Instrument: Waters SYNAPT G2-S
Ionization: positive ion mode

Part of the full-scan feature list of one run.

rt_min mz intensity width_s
7.05 439.355 5.1e4 21
7.05 191.179 1.1e4 21
7.13 249.146 1.9e4 33
7.13 247.131 1.3e4 35
7.19 268.154 6.3e5 17
7.19 151.112 5.9e5 17
7.19 290.136 3.8e5 17
7.19 219.136 2.1e5 17
7.19 233.151 4.7e4 17
7.19 250.178 3.4e4 14
7.19 191.107 2.2e4 17
7.19 250.144 1.3e4 43
7.19 165.127 9.9e3 17
7.19 109.065 9.8e3 26
7.28 218.154 3.9e5 14
7.28 202.123 8.8e4 12
7.28 174.091 2.1e4 21
7.34 253.143 1.3e4 17
7.34 423.360 9.7e3 12
7.34 204.087 7.8e3 17
7.42 357.166 1.4e4 12
7.48 221.151 2.1e5 12
7.54 395.202 1.2e5 17
7.54 234.148 2.1e4 16
7.54 263.162 1.6e4 16
7.54 417.184 1.5e4 16
7.54 337.200 1.5e4 16
7.54 177.164 8.4e3 16
7.54 219.172 8.3e3 21
7.54 319.188 7.7e3 16
7.62 346.167 2.7e5 13
7.62 368.148 9.6e4 13
7.62 384.116 2.2e4 13
7.62 350.253 9.5e3 24
7.69 179.143 7.4e4 13
7.69 390.130 3.7e4 13
7.69 235.166 1.5e4 29
7.69 441.295 1.1e4 21
7.77 233.151 1.2e4 17
7.77 267.158 7.0e3 26
7.91 467.203 7.1e3 16
8.03 817.393 1.6e4 12
8.25 359.239 2.0e4 13
8.31 337.273 8.8e3 12
8.45 520.338 7.6e5 17
8.45 478.291 2.0e4 12
8.45 502.327 1.5e4 17
8.51 139.988 1.0e4 120
8.59 365.135 9.1e4 17
8.59 381.109 8.8e3 21
8.59 395.239 7.8e3 13
8.65 496.338 1.3e6 17
8.65 335.125 3.0e5 12
8.65 269.208 1.8e4 24
8.65 184.073 1.4e4 17
8.65 104.107 1.2e4 29
8.65 149.024 7.9e3 12
8.73 301.141 1.0e5 22
8.79 522.353 1.3e5 13
8.79 482.358 4.0e4 21
8.79 279.232 8.5e3 17
8.79 319.223 7.5e3 17
8.88 550.429 7.1e3 25
8.94 508.374 5.1e4 21
8.94 283.224 8.5e3 17
8.99 331.223 1.5e4 24
8.99 350.265 1.1e4 12
9.08 309.203 3.4e4 25
9.14 524.368 2.0e4 17
9.22 297.239 5.0e4 12
9.22 341.266 1.4e4 12
9.42 311.255 8.4e4 17
9.42 355.280 1.5e4 17
9.42 256.263 8.2e3 17
9.48 282.278 3.0e4 16
9.48 425.285 1.7e4 16
9.48 337.234 1.1e4 16
9.48 399.306 1.1e4 16
9.48 443.332 8.7e3 12
9.56 250.177 5.1e4 13
9.56 266.172 2.9e4 17
9.56 362.302 2.3e4 13
9.56 237.149 1.9e4 21
9.62 325.270 2.8e4 12
9.70 369.296 1.6e4 17
9.70 474.311 1.2e4 25
9.70 413.322 1.1e4 17
9.70 170.097 9.3e3 244
9.96 562.364 9.5e3 29
10.10 229.141 7.4e3 243
10.18 393.295 7.1e3 17
10.44 496.316 9.8e3 24
10.44 441.296 7.3e3 15
11.38 792.586 1.0e5 15
11.38 830.542 7.5e4 15
11.38 814.568 7.2e4 15
11.38 818.602 1.5e4 15
11.38 840.582 9.7e3 15
11.46 557.092 1.1e4 13
12.21 610.181 7.6e3 15
12.40 663.450 4.5e4 13
13.07 684.199 1.2e4 17
13.21 124.087 2.6e4 54
13.27 103.956 4.3e4 20
13.27 144.982 2.4e4 20
13.27 105.954 1.9e4 20
13.27 122.925 9.5e3 16
13.35 258.899 1.1e4 16
13.35 242.925 8.2e3 16
13.35 274.873 7.6e3 16
13.41 792.586 2.8e4 17
13.41 118.087 2.1e4 21
13.49 139.988 3.4e4 13
13.49 100.957 1.9e4 13
13.49 141.984 1.4e4 13
13.49 124.965 1.2e4 13
13.75 113.964 2.8e4 44
13.97 137.988 1.7e4 48
